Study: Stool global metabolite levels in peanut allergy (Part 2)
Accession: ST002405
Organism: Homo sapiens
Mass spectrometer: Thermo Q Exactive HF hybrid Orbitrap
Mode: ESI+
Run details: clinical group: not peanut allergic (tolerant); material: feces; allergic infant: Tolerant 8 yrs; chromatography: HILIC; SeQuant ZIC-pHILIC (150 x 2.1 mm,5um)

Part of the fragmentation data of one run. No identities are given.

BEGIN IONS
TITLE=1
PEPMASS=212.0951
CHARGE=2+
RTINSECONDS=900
212.095 999
195.113 131
58.066 55
72.082 46
123.011 33
90.092 30
70.066 28
88.076 18
125.071 15
98.060 12
END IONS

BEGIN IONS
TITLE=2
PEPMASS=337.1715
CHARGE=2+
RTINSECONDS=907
337.172 999
70.066 311
180.087 89
116.071 52
162.076 42
133.097 39
319.160 33
98.061 30
159.077 26
222.109 25
END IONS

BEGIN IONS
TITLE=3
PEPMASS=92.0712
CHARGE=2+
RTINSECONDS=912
92.071 999
74.061 862
56.050 659
86.185 50
72.520 48
78.962 48
72.643 48
86.178 45
75.540 44
69.537 43
END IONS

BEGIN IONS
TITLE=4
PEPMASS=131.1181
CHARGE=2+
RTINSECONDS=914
114.092 999
72.081 638
131.118 213
72.045 115
75.082 37
85.671 28
78.397 27
75.038 26
81.852 23
85.663 22
END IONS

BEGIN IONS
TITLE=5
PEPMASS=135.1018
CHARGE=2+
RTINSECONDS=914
73.066 999
153.471 319
78.615 295
78.677 274
77.953 247
94.394 241
75.363 238
82.225 233
72.293 232
78.664 215
END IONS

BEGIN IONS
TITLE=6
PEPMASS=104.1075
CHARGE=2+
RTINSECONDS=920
104.107 999
60.082 221
58.066 27
86.061 12
90.466 9
86.370 9
87.044 8
72.599 8
78.880 8
82.633 7
END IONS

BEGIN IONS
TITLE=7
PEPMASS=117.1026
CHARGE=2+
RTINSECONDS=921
100.076 999
72.045 84
58.066 42
72.317 27
82.285 25
90.076 23
86.097 23
75.523 23
131.553 23
78.555 22
END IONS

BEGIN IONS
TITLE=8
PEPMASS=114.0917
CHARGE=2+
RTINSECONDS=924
114.092 999
72.082 145
72.045 91
55.055 55
60.045 38
79.055 37
69.071 28
96.081 21
78.428 9
85.720 9
END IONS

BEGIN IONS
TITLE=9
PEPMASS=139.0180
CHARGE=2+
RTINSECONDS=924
56.966 999
86.361 321
84.993 309
77.892 301
85.023 284
77.943 283
96.220 280
121.781 270
107.878 267
74.552 260
END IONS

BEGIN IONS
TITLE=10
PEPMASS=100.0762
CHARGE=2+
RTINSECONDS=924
100.076 999
83.086 59
72.045 29
55.055 28
56.050 24
78.455 24
75.199 19
77.946 19
75.193 18
78.540 18
END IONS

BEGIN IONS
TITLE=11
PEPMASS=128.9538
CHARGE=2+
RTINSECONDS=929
128.954 999
62.983 223
75.856 35
79.201 33
86.644 31
79.282 31
82.754 29
79.167 29
86.656 28
79.196 28
END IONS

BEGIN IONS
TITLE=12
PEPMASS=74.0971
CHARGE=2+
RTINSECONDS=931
74.097 999
56.050 32
69.397 10
72.385 10
86.363 9
72.318 9
72.266 9
72.330 9
78.940 8
78.957 8
END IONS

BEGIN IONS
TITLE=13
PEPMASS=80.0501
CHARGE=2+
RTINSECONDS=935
80.050 999
53.039 17
END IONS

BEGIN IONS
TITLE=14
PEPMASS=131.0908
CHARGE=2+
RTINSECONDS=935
114.092 999
72.082 500
72.045 95
60.045 25
END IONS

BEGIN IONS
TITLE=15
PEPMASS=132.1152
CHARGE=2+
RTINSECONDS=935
115.095 999
73.085 371
72.082 222
114.092 59
72.045 51
73.048 48
86.097 39
60.045 21
END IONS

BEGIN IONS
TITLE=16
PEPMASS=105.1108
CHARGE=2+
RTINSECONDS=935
105.111 999
61.085 138
60.082 98
107.880 11
78.604 11
72.189 11
86.363 10
59.069 10
75.357 10
72.372 9
END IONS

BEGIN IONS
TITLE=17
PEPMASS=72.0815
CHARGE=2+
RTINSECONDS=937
72.082 999
55.055 14
75.566 5
77.943 5
END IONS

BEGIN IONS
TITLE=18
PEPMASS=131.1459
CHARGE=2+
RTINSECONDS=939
114.092 999
72.082 620
72.045 113
60.045 28
55.055 24
END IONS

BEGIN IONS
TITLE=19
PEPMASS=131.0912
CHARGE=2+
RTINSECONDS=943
114.092 999
72.082 709
72.045 109
60.045 28
55.055 24
END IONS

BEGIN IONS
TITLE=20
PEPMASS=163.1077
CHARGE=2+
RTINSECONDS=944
146.081 999
86.061 825
68.050 268
163.108 266
128.070 110
82.066 106
145.097 40
END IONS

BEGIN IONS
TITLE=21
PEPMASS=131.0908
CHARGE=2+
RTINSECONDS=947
114.092 999
72.082 751
72.045 114
60.045 44
55.055 29
END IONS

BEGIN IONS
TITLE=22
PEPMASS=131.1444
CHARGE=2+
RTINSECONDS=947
114.092 999
72.082 575
72.045 104
60.045 27
END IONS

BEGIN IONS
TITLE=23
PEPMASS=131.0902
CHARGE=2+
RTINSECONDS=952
114.092 999
72.082 531
72.045 94
60.045 29
END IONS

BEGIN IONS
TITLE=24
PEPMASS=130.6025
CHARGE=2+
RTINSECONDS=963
114.092 999
72.082 592
84.081 172
72.045 109
60.082 62
60.045 35
55.055 23
END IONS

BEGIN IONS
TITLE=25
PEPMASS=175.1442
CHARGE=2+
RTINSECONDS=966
84.081 999
175.144 933
130.086 715
130.123 124
67.055 45
56.050 44
158.118 23
85.065 23
END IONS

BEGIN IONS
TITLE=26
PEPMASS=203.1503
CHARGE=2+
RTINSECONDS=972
203.150 999
70.066 596
172.108 311
116.071 289
71.061 193
133.097 159
88.088 109
115.087 97
158.129 89
72.082 27
END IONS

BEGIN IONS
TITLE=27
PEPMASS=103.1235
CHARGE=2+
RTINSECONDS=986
86.097 999
69.071 89
81.782 27
81.813 26
93.915 25
78.319 24
85.598 24
98.511 23
121.787 23
77.945 22
END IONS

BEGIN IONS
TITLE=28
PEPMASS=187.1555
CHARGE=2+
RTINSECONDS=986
187.155 999
170.129 390
128.107 274
127.124 142
72.082 126
115.087 64
78.596 30
78.637 30
153.495 28
72.158 27
END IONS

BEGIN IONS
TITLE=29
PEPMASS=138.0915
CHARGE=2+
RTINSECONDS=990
121.065 999
103.055 131
121.787 53
114.279 46
64.418 46
71.465 45
93.070 45
77.925 44
131.850 42
70.700 41
END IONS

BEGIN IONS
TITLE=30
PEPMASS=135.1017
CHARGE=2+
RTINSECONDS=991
73.066 999
125.071 355
78.570 308
131.881 236
153.828 229
75.312 229
70.699 217
75.349 216
77.947 215
69.325 208
END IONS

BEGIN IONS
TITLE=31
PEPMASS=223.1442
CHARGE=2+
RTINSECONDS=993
84.081 999
223.144 809
130.087 552
94.066 516
67.055 57
178.123 42
131.558 41
72.144 40
75.312 39
78.639 39
END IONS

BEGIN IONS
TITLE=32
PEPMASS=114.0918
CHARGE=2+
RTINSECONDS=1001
114.092 999
79.055 65
96.081 52
69.071 50
72.082 30
72.045 15
78.294 13
55.055 12
81.710 12
107.880 11
END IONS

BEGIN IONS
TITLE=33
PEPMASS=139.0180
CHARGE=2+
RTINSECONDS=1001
122.069 999
56.966 864
78.529 253
78.504 222
85.888 215
75.223 209
131.537 201
78.583 200
78.540 197
78.535 180
END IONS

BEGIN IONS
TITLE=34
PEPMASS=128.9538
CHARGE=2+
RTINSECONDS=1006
128.954 999
62.983 203
78.796 30
72.407 29
84.081 28
77.940 27
75.534 24
72.411 24
82.406 23
75.697 22
END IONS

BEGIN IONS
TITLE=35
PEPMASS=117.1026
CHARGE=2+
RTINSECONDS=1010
100.076 999
72.082 659
117.103 244
78.861 44
77.944 40
72.428 39
82.449 35
96.228 35
55.055 35
86.192 34
END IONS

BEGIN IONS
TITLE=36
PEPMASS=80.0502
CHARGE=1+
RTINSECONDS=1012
80.050 999
53.039 15
END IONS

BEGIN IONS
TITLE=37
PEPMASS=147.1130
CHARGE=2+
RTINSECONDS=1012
130.087 999
84.081 725
147.113 313
153.235 147
72.081 118
78.413 116
71.908 115
78.361 108
131.382 107
71.955 96
END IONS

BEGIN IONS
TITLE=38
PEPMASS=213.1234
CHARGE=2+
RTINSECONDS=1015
213.123 999
123.092 419
94.053 67
95.061 57
108.069 56
122.084 40
86.170 32
78.842 20
75.522 19
69.485 18
END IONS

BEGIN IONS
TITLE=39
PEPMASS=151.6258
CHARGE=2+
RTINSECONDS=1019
151.626 999
58.066 300
59.074 234
128.623 96
114.128 48
84.082 37
74.061 32
78.805 17
86.129 15
60.082 15
END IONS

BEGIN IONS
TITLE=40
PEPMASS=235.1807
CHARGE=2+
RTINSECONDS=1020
86.097 999
235.181 476
58.066 56
END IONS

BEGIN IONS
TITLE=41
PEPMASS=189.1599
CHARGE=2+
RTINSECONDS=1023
189.160 999
84.081 878
130.086 694
60.082 272
67.055 35
70.697 21
56.050 20
184.482 18
153.982 18
END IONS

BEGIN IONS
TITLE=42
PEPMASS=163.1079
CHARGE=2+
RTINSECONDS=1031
128.071 999
82.066 514
146.081 421
163.108 334
145.097 323
100.076 243
55.055 208
86.061 206
74.025 134
56.050 117
END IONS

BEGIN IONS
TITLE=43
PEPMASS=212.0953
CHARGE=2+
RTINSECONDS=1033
212.095 999
58.066 47
72.081 42
90.092 29
123.011 24
88.076 15
168.069 10
59.050 9
END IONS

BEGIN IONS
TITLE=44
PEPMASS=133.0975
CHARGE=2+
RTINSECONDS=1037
70.066 999
116.071 404
115.087 41
78.662 29
78.631 28
96.215 26
78.592 25
72.179 25
133.098 23
78.636 23
END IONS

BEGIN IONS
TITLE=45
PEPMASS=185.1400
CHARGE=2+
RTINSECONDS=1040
72.082 999
168.113 728
185.140 605
114.067 176
167.080 119
97.077 36
85.574 28
74.911 27
78.217 27
89.508 26
END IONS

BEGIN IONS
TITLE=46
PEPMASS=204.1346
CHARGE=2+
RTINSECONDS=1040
70.066 999
112.087 537
204.134 71
107.873 28
85.115 22
85.146 21
85.236 21
89.212 21
END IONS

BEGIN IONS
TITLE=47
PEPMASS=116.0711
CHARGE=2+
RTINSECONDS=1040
70.066 999
116.071 280
END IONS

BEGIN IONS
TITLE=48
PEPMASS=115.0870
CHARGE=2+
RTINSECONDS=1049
70.066 999
115.087 238
97.077 54
END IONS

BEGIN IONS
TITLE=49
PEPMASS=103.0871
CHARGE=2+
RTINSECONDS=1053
86.061 999
86.097 498
69.034 34
69.071 27
72.530 22
72.415 21
END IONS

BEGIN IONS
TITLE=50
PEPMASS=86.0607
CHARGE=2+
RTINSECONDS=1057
86.061 999
69.034 44
69.071 19
79.011 13
77.941 13
96.223 12
79.023 11
78.948 11
78.826 11
72.342 11
END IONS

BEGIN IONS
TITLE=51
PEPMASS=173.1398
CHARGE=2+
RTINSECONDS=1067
173.140 999
156.113 424
114.092 389
113.108 209
72.081 187
115.087 71
131.118 32
72.045 29
85.111 29
89.114 25
END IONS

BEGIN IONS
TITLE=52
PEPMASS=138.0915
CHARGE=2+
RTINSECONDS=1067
121.065 999
91.055 82
96.228 77
153.183 76
107.880 74
103.055 64
70.697 62
131.326 57
127.342 54
81.837 54
END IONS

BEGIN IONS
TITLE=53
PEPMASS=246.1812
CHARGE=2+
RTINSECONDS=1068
246.181 999
72.082 713
229.155 474
158.081 408
175.108 190
140.071 58
101.024 35
112.040 31
229.131 26
85.817 23
END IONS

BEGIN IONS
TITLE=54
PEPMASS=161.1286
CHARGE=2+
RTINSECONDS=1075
70.066 999
130.086 863
161.128 140
144.102 131
72.082 72
84.082 72
END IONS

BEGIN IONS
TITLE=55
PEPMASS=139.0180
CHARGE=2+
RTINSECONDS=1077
56.966 999
77.905 228
93.452 219
81.405 218
86.373 216
77.860 209
77.796 206
64.421 195
85.152 182
78.021 180
END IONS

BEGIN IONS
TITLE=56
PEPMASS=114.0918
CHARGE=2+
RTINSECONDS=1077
114.092 999
79.055 68
69.071 51
96.081 48
68.050 38
72.081 14
74.974 12
78.211 12
78.356 11
68.920 11
END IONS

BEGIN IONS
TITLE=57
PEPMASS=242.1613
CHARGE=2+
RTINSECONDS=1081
242.161 999
197.140 357
113.082 89
84.081 19
112.074 17
107.885 14
179.129 13
78.865 12
86.367 10
75.546 10
END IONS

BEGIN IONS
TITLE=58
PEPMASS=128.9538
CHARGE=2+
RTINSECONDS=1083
128.954 999
62.983 196
85.217 24
121.788 22
85.074 22
74.736 21
89.289 21
85.278 20
77.966 20
81.536 20
END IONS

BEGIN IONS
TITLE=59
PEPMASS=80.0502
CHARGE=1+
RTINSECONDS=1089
80.050 999
53.039 15
END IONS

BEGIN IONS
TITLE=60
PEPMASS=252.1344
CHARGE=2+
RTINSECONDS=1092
84.081 999
130.086 783
252.134 536
123.056 86
56.050 48
67.055 41
77.939 35
END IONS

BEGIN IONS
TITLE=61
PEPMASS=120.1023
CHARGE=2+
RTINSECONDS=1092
85.065 999
120.102 483
84.082 188
102.092 119
78.370 107
57.071 96
85.658 92
81.889 86
67.055 85
78.365 82
END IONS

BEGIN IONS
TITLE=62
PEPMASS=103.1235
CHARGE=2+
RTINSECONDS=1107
86.097 999
69.071 90
86.061 33
78.760 26
75.559 24
78.783 23
86.366 22
82.324 22
82.429 21
90.350 21
END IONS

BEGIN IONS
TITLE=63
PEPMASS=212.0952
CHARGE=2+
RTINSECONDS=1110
212.095 999
58.066 48
72.082 40
123.011 31
90.092 27
88.076 16
59.050 9
70.066 8
END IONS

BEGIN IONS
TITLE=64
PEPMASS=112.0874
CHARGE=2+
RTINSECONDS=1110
95.061 999
112.087 316
83.061 74
68.050 60
END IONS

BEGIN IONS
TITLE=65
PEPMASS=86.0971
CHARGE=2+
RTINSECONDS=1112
86.097 999
69.071 63
103.776 11
72.070 11
78.474 11
72.076 10
77.948 10
75.173 10
71.973 9
75.091 9
END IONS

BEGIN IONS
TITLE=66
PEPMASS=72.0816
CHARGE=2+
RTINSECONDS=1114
72.082 999
55.055 6
66.537 5
END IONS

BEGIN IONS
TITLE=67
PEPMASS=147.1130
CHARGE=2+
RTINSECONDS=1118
70.066 999
130.087 712
147.113 88
78.493 62
78.531 60
121.789 60
78.480 54
89.902 53
78.517 53
107.880 52
END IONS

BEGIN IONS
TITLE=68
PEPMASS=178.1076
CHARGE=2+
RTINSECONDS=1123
178.108 999
143.071 456
125.060 421
79.055 390
160.097 156
81.034 141
83.050 80
97.065 76
154.070 66
82.373 65
END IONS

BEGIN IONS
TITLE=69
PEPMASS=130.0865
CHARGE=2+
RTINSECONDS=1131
70.066 999
130.087 477
84.082 117
END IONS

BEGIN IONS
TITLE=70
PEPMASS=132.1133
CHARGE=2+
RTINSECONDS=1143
115.087 999
98.061 482
72.081 438
86.097 432
77.937 75
107.877 63
55.055 61
77.965 58
77.941 57
103.184 54
END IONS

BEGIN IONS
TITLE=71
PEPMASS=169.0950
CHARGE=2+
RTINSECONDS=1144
169.095 999
152.071 652
134.060 142
85.004 69
107.873 66
77.776 59
131.567 55
181.307 55
77.858 53
85.043 53
END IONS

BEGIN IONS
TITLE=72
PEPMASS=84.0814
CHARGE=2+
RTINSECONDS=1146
84.081 999
56.050 162
67.055 16
78.411 10
77.843 10
86.364 9
74.613 9
77.943 8
98.747 8
78.454 8
END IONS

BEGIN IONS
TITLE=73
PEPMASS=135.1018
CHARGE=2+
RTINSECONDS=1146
73.066 999
77.942 291
82.109 254
153.615 237
72.170 223
75.273 219
78.613 216
75.438 216
78.584 215
78.749 213
END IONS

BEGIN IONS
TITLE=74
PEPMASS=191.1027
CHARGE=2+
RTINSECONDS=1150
84.081 999
130.086 661
147.113 278
191.102 126
56.050 53
67.055 27
86.366 27
129.103 26
128.071 22
END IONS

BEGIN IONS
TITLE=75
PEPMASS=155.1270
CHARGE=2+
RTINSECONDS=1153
90.095 999
137.104 569
155.127 134
60.057 43
END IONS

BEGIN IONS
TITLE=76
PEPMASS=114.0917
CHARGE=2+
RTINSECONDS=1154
114.092 999
69.071 58
79.055 56
96.081 51
85.762 30
78.466 19
81.994 18
78.426 14
75.164 13
72.114 13
END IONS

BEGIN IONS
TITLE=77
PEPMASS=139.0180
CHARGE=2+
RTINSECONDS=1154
56.966 999
153.718 245
85.870 226
72.196 199
75.300 187
78.788 183
121.785 179
85.875 175
64.418 172
78.607 172
END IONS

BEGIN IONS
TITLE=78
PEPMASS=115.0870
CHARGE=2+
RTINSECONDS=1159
98.061 999
55.055 556
72.082 536
115.087 477
70.066 133
56.014 55
85.683 49
103.632 43
81.917 43
78.409 40
END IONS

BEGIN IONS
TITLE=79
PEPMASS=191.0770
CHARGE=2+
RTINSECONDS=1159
84.081 999
191.077 728
130.086 711
147.113 280
129.102 54
56.050 37
67.055 34
END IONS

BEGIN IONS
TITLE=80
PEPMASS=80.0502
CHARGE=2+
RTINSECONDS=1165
80.050 999
53.039 16
END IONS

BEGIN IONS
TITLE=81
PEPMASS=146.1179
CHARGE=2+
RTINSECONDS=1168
146.118 999
93.070 433
111.081 384
129.091 188
67.055 187
91.055 186
72.082 141
79.048 80
75.695 63
86.396 56
END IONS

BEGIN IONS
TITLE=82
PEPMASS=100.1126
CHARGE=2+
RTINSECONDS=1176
83.086 999
55.055 546
100.112 338
82.066 63
72.464 58
75.582 55
72.469 53
77.938 52
72.443 51
78.904 50
END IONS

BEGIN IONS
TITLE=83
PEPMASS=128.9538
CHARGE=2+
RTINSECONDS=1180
128.954 999
84.081 340
62.982 232
78.819 49
83.069 49
72.390 44
77.936 43
75.502 40
69.467 38
78.843 36
END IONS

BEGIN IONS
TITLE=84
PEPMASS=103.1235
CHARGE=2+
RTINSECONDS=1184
86.097 999
69.071 77
END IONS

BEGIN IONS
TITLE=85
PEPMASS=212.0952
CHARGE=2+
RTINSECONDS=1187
212.095 999
58.066 52
72.082 41
123.011 30
90.092 29
88.076 14
59.050 9
168.069 9
END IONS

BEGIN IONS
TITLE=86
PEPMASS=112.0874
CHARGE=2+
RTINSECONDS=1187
95.061 999
112.087 349
83.061 85
68.050 67
END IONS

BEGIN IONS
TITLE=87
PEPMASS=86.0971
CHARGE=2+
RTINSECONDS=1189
86.097 999
69.071 63
78.167 10
74.876 10
81.685 9
71.789 8
89.460 8
78.171 7
81.680 7
63.597 7
END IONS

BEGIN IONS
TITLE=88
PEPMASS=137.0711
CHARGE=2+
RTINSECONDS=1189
137.071 999
94.066 146
110.060 40
92.050 29
96.045 25
93.058 11
78.546 10
78.528 10
78.534 10
78.450 10
END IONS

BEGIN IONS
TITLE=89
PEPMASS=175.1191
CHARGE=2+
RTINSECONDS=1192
175.119 999
70.066 760
60.057 344
116.071 310
158.093 145
130.098 119
112.087 23
157.108 23
86.361 21
77.942 21
END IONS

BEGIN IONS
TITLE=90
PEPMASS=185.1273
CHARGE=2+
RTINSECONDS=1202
185.127 999
75.076 797
64.051 298
122.085 264
167.104 145
138.105 61
72.423 25
77.945 25
78.860 24
82.441 22
END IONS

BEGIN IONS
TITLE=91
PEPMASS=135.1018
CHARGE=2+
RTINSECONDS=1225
73.066 999
86.365 334
78.962 257
86.302 236
64.418 229
90.390 220
79.149 216
78.946 213
55.526 210
107.885 210
END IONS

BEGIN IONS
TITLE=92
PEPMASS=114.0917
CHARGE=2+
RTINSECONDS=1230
114.092 999
79.055 82
69.071 58
96.081 46
68.050 15
72.500 14
86.284 14
97.065 13
75.619 13
82.491 12
END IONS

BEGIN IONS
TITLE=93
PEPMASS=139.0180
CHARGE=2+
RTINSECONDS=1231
56.966 999
79.032 258
78.794 243
99.206 238
72.508 237
78.875 231
86.147 226
94.787 212
75.506 207
75.625 206
END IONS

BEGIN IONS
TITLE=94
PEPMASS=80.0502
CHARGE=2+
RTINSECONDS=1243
80.050 999
53.039 13
END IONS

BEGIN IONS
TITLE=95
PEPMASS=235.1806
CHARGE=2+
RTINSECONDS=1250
86.097 999
235.181 428
58.066 50
END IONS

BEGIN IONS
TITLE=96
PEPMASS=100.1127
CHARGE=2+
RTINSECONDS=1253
83.086 999
55.055 512
100.113 302
82.066 26
56.050 26
96.229 26
107.883 23
70.697 23
END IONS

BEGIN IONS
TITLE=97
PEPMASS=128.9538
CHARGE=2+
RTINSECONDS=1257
128.954 999
62.983 177
78.624 20
82.106 20
70.696 20
107.880 20
72.199 19
75.250 18
78.634 18
61.975 17
END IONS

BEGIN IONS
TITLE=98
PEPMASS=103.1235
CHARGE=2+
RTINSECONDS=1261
86.097 999
69.071 84
78.524 22
END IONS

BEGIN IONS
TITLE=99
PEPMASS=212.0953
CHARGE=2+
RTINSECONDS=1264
212.095 999
58.066 55
72.082 37
90.092 30
123.011 30
168.069 14
88.076 11
59.050 6
END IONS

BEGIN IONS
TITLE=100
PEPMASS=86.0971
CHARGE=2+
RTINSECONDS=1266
86.097 999
69.071 59
78.467 9
78.462 8
72.062 8
75.189 8
64.416 7
69.132 7
75.204 6
58.936 6
END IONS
